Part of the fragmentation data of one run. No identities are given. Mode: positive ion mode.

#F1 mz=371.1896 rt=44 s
'110.0702': 16
'130.0483': 10
'132.0757': 12
'136.0763': 13
'178.0868': 11
'180.1025': 16
'187.1076': 12
'194.1176': 15
'197.1266': 11
'200.1010': 29
'209.0542': 11
'225.1246': 11
'242.1125': 11
'253.1230': 11
'271.1266': 12
'323.1588': 11
'353.1818': 25
'371.1903': 100

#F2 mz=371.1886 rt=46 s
'110.0709': 13
'112.0740': 11
'129.1026': 10
'130.0868': 11
'132.0770': 8
'136.0740': 13
'146.0921': 18
'152.0699': 18
'166.0842': 9
'182.0900': 10
'200.1022': 29
'242.1122': 26
'268.1255': 11
'269.1447': 10
'281.1446': 8
'353.1785': 19
'369.1708': 12
'371.1900': 100

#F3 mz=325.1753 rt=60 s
'101.0597': 40
'120.0804': 72
'125.0715': 84
'127.0381': 25
'134.0957': 31
'138.0928': 30
'150.0910': 26
'166.0307': 31
'186.0901': 26
'202.0864': 24
'208.0950': 36
'209.0940': 27
'223.1187': 26
'225.1226': 93
'226.1338': 41
'227.1098': 29
'323.1580': 46
'325.1746': 100

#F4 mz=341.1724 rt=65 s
'101.0579': 16
'110.0718': 22
'123.0521': 30
'141.0623': 37
'145.0791': 27
'175.1212': 17
'204.0712': 16
'213.0964': 16
'223.1062': 71
'224.1077': 19
'225.1212': 27
'241.1170': 100
'242.1224': 23
'252.1052': 17
'282.1542': 19
'294.1339': 23
'296.1104': 21
'341.1729': 91

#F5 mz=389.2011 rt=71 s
'102.0551': 26
'110.0719': 32
'129.0649': 31
'129.1020': 35
'132.1020': 36
'139.0786': 29
'152.0695': 34
'159.0770': 32
'167.0813': 61
'172.1164': 49
'176.0815': 31
'188.0939': 34
'243.1335': 55
'261.1402': 35
'299.1693': 70
'338.1269': 26
'387.1933': 44
'389.2006': 100

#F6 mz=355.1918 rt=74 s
'110.0683': 15
'120.0799': 25
'155.0823': 12
'179.0868': 12
'181.0987': 17
'187.1110': 15
'191.1159': 16
'194.0848': 12
'196.1042': 15
'207.1139': 12
'215.1383': 13
'236.1298': 28
'237.1228': 24
'253.1271': 25
'309.1751': 13
'337.1840': 14
'353.1798': 86
'355.1944': 100

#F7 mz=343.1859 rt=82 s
'101.0580': 8
'126.0913': 7
'136.0736': 9
'150.0901': 7
'154.0857': 7
'179.0905': 7
'180.0241': 7
'180.0986': 13
'182.0908': 8
'183.0862': 7
'200.0993': 10
'207.1115': 8
'229.1516': 7
'243.1322': 8
'250.1205': 7
'282.1245': 9
'341.1754': 15
'343.1854': 100

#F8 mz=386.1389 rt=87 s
'112.0742': 13
'152.0709': 23
'153.1000': 11
'169.0304': 12
'171.1496': 17
'182.0632': 13
'184.0968': 11
'188.0907': 13
'200.1024': 17
'209.0922': 12
'230.0990': 11
'234.0581': 13
'240.1425': 12
'266.1165': 12
'284.1351': 12
'299.1726': 21
'325.1144': 12
'386.1375': 100

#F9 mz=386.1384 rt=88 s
'112.0757': 22
'116.0698': 11
'124.0766': 10
'136.0793': 12
'140.0499': 14
'143.0796': 10
'178.0367': 10
'179.1147': 12
'182.0591': 27
'188.0912': 13
'189.1317': 11
'200.0711': 11
'200.1027': 16
'208.0961': 10
'276.0715': 10
'299.1720': 16
'340.1881': 12
'386.1361': 100

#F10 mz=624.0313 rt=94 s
'331.9536': 3
'393.9701': 5
'413.9749': 2
'415.9699': 2
'455.9853': 3
'475.9934': 4
'477.9879': 6
'540.0063': 14
'558.0158': 4
'622.0286': 100
'624.0330': 4

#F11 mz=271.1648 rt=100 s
'94.9974': 13
'97.0669': 14
'107.0468': 20
'109.0765': 17
'114.0667': 21
'136.0774': 17
'152.0770': 18
'154.0880': 15
'165.0021': 14
'166.0845': 12
'168.1036': 12
'183.1070': 15
'184.0773': 18
'186.0956': 13
'215.0823': 17
'228.1217': 15
'237.0428': 11
'271.1630': 100

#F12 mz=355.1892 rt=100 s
'107.0631': 25
'110.0703': 31
'129.1026': 23
'136.0766': 23
'143.1178': 21
'153.0665': 23
'156.0735': 28
'166.0572': 22
'170.0633': 22
'193.1327': 21
'197.1234': 30
'207.1169': 27
'208.0975': 20
'236.1317': 22
'237.1230': 22
'309.1791': 27
'311.1895': 28
'355.1918': 100

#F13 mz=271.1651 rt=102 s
'108.0777': 18
'119.0170': 22
'124.0478': 13
'127.0882': 18
'133.0649': 20
'136.0761': 33
'147.1358': 13
'148.0534': 13
'154.0842': 15
'169.0728': 21
'176.1092': 20
'180.0428': 13
'180.0615': 15
'183.1500': 19
'207.1180': 13
'215.0860': 17
'220.0612': 14
'271.1643': 100

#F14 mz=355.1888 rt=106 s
'98.0595': 26
'110.0695': 17
'127.0374': 16
'129.0678': 15
'137.0687': 16
'149.0552': 19
'173.1004': 17
'182.0810': 25
'191.1145': 15
'201.1316': 16
'208.0975': 16
'211.1509': 15
'214.1510': 16
'237.1240': 35
'296.1399': 19
'309.1833': 29
'315.1283': 16
'355.1913': 100

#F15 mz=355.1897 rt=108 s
'110.0701': 12
'132.0760': 12
'155.0836': 14
'167.0833': 15
'176.9755': 14
'188.0704': 13
'194.1375': 11
'196.0946': 17
'207.1136': 23
'214.1504': 17
'237.1243': 29
'247.1072': 14
'270.1674': 12
'309.1826': 26
'311.1676': 20
'337.1301': 11
'338.1605': 12
'355.1914': 100

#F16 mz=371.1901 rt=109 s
'110.0687': 17
'123.0421': 17
'129.1032': 29
'156.1011': 20
'164.0785': 18
'167.0825': 18
'179.0539': 22
'185.1167': 19
'186.1100': 18
'208.1310': 16
'212.1042': 25
'225.1230': 24
'251.1467': 18
'283.1386': 18
'306.1390': 17
'311.1716': 29
'342.1581': 28
'371.1950': 100

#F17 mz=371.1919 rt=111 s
'110.0728': 18
'112.0751': 17
'129.1006': 24
'130.0869': 19
'145.0935': 17
'147.1165': 29
'157.1333': 22
'168.0783': 19
'189.1241': 18
'194.0876': 27
'200.1026': 48
'224.1522': 18
'234.1155': 17
'283.1385': 23
'323.1634': 19
'353.1841': 18
'369.1969': 27
'371.1900': 100

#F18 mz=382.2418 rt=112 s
'110.0697': 100
'138.0540': 37
'156.0762': 24
'160.1191': 24
'161.1083': 24
'176.0689': 27
'178.1326': 75
'188.0665': 22
'190.0492': 24
'196.0420': 25
'202.0658': 31
'223.0596': 23
'223.1565': 76
'237.1254': 55
'268.1203': 26
'295.1949': 32
'296.0633': 24
'363.1605': 27

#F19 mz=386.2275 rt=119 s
'91.0540': 13
'95.0622': 12
'110.0713': 82
'136.0749': 13
'156.0746': 45
'156.0977': 17
'180.1134': 12
'182.0623': 15
'182.0898': 12
'188.0950': 13
'217.0388': 11
'256.1244': 14
'267.1091': 13
'276.1133': 11
'340.2237': 46
'340.2613': 12
'341.2300': 13
'386.2279': 100

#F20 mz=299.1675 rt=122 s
'98.0842': 22
'110.0985': 31
'116.0902': 22
'121.0771': 24
'134.0617': 27
'138.0530': 28
'153.1008': 37
'163.0577': 32
'180.0966': 23
'182.1210': 26
'184.0443': 26
'196.0670': 24
'205.1233': 25
'251.1389': 25
'255.1652': 30
'281.1578': 22
'297.1814': 39
'299.1693': 100

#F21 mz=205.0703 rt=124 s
'106.0645': 32
'116.0476': 19
'120.0860': 9
'123.0718': 8
'127.0307': 11
'132.0470': 10
'134.0602': 31
'136.0752': 13
'141.0493': 15
'144.0427': 56
'146.1214': 9
'148.0391': 18
'149.0674': 10
'153.0101': 11
'156.0339': 14
'160.0385': 10
'162.0550': 100
'202.0405': 13

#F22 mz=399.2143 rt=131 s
'112.0728': 9
'112.0868': 7
'129.1017': 8
'136.0775': 7
'141.1046': 8
'159.1154': 9
'187.1085': 10
'199.1069': 7
'215.1400': 9
'216.0954': 10
'229.1521': 7
'251.1113': 10
'252.1214': 12
'254.1438': 8
'299.1593': 15
'300.1578': 8
'334.1330': 8
'399.2119': 100

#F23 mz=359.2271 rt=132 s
'130.0474': 17
'130.0836': 17
'144.0788': 18
'155.1179': 17
'182.1272': 100
'183.1112': 75
'195.1469': 17
'196.1019': 21
'196.1428': 25
'197.1294': 27
'200.1405': 31
'201.1202': 17
'215.1395': 17
'243.1440': 19
'262.1217': 17
'269.1230': 16
'341.2135': 20
'357.1845': 35

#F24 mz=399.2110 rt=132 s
'110.0706': 12
'112.0748': 6
'129.1008': 6
'136.0740': 6
'192.1016': 6
'197.1276': 6
'199.0228': 6
'215.1419': 6
'225.1681': 8
'234.1154': 7
'237.1342': 6
'270.1837': 6
'280.1122': 6
'299.1615': 16
'306.1702': 7
'363.1816': 6
'397.2056': 8
'399.2116': 100

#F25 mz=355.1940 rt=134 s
'124.0775': 10
'126.0528': 10
'135.0891': 9
'136.0766': 11
'138.0881': 11
'178.0755': 10
'191.0754': 10
'192.0984': 10
'196.0940': 17
'197.1059': 11
'199.0280': 11
'210.1196': 11
'217.0316': 11
'235.1521': 10
'252.1314': 11
'337.1856': 16
'353.1740': 10
'355.1959': 100

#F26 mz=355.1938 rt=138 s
'110.0699': 6
'121.0824': 5
'124.0744': 5
'127.0848': 7
'136.0744': 11
'156.0777': 7
'177.0690': 5
'178.0710': 6
'192.1021': 5
'196.0947': 6
'196.0987': 5
'209.1268': 5
'237.1281': 7
'255.1326': 6
'275.1894': 6
'337.1822': 11
'353.1801': 5
'355.1957': 100

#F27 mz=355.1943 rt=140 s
'110.0708': 11
'126.0654': 8
'127.0844': 8
'132.0830': 7
'156.0748': 12
'166.0854': 10
'177.1050': 11
'178.0706': 8
'196.0979': 16
'198.1082': 11
'227.1369': 11
'229.1277': 9
'237.1223': 13
'277.0943': 8
'296.1663': 15
'335.1577': 10
'337.1831': 12
'355.1967': 100

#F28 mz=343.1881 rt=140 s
'124.0777': 15
'127.0868': 28
'140.0708': 14
'141.1009': 33
'164.0690': 24
'169.0964': 20
'184.1144': 17
'185.1272': 15
'186.1218': 18
'198.1072': 18
'200.1053': 28
'201.1219': 17
'224.0925': 27
'241.1240': 15
'265.1530': 14
'295.2006': 17
'341.1758': 18
'343.1857': 100

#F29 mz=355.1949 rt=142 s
'109.0784': 8
'110.0714': 17
'129.0674': 8
'136.0742': 9
'151.0936': 8
'152.0721': 9
'156.0749': 10
'166.0997': 9
'177.0655': 8
'197.1289': 7
'209.1283': 14
'226.1164': 10
'237.1187': 10
'268.1486': 8
'269.1571': 12
'336.1696': 8
'337.1864': 12
'355.1981': 100

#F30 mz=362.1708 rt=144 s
'110.0687': 12
'120.0803': 12
'138.0898': 14
'162.0659': 9
'173.1089': 11
'176.0835': 10
'176.1079': 10
'183.1129': 24
'201.1216': 10
'216.1141': 21
'217.0945': 10
'227.0777': 10
'235.1092': 18
'244.1079': 36
'245.0894': 10
'262.1191': 81
'263.1094': 11
'362.1704': 100

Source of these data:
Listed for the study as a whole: Homo sapiens, Rattus norvegicus
Mass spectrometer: maXis
Preparation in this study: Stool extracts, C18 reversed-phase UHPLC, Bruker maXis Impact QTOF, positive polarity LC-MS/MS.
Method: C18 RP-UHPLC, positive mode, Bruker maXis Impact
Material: stool
Project: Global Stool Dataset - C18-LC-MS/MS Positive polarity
